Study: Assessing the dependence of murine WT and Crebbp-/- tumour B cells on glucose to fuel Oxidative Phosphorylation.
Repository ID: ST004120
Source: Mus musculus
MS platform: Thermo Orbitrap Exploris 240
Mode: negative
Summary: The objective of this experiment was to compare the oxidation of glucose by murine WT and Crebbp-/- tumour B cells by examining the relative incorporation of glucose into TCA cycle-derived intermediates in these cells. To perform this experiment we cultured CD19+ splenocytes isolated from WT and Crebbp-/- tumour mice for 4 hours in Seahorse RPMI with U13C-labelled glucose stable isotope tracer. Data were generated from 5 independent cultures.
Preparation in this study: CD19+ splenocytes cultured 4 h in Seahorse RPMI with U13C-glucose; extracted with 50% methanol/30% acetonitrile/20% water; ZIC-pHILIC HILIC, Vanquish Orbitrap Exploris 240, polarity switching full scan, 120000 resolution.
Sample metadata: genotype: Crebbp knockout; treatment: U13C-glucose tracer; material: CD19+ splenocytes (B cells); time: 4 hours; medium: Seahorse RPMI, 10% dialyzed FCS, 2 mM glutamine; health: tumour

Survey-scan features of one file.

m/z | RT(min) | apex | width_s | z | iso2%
116.929 | 5.93 | 3.7e5 | 4 | - | -
250.037 | 5.93 | 1.9e5 | 222 | - | -
194.940 | 5.93 | 4.0e4 | 106 | - | -
222.021 | 5.94 | 3.2e4 | 102 | - | -
272.944 | 5.96 | 3.6e5 | 11 | - | -
142.917 | 5.96 | 1.7e5 | 10 | - | -
330.861 | 5.96 | 8.0e4 | 10 | - | -
304.680 | 5.96 | 5.1e4 | 6 | - | -
358.142 | 5.96 | 5.1e4 | 101 | - | -
156.078 | 5.96 | 4.4e4 | 10 | - | -
256.879 | 5.96 | 3.0e4 | 7 | - | -
267.962 | 5.96 | 3.0e4 | 8 | - | -
254.882 | 5.97 | 3.6e5 | 11 | - | -
270.946 | 5.97 | 3.5e5 | 12 | - | -
252.884 | 5.97 | 3.3e5 | 10 | - | -
140.919 | 5.97 | 1.7e5 | 11 | - | -
290.007 | 5.97 | 1.2e5 | 11 | - | -
292.005 | 5.97 | 1.1e5 | 11 | - | -
332.859 | 5.97 | 8.4e4 | 10 | - | -
461.129 | 5.97 | 7.6e4 | 12 | - | -
463.127 | 5.97 | 7.1e4 | 12 | - | -
222.765 | 5.97 | 5.6e4 | 9 | - | -
151.061 | 5.97 | 4.9e4 | 10 | - | -
269.961 | 5.97 | 3.9e4 | 11 | - | -
306.678 | 5.97 | 3.9e4 | 5 | - | -
224.763 | 5.97 | 3.8e4 | 9 | - | -
255.882 | 5.97 | 3.5e4 | 9 | - | -
220.767 | 5.97 | 3.3e4 | 7 | - | -
302.683 | 5.99 | 3.9e4 | 6 | - | -
253.884 | 6.01 | 3.8e4 | 8 | - | -
280.903 | 6.02 | 3.0e4 | 50 | - | -
165.058 | 6.04 | 1.0e5 | 9 | - | -
179.035 | 6.05 | 4.3e4 | 55 | - | -
365.124 | 6.05 | 3.7e4 | 13 | - | -
588.230 | 6.05 | 3.0e4 | 88 | - | -
288.021 | 6.08 | 1.4e5 | 12 | - | -
303.100 | 6.08 | 5.6e4 | 10 | - | -
251.101 | 6.08 | 4.1e4 | 7 | - | -
241.108 | 6.08 | 3.1e4 | 12 | - | -
325.144 | 6.10 | 1.7e5 | 13 | 1 | -
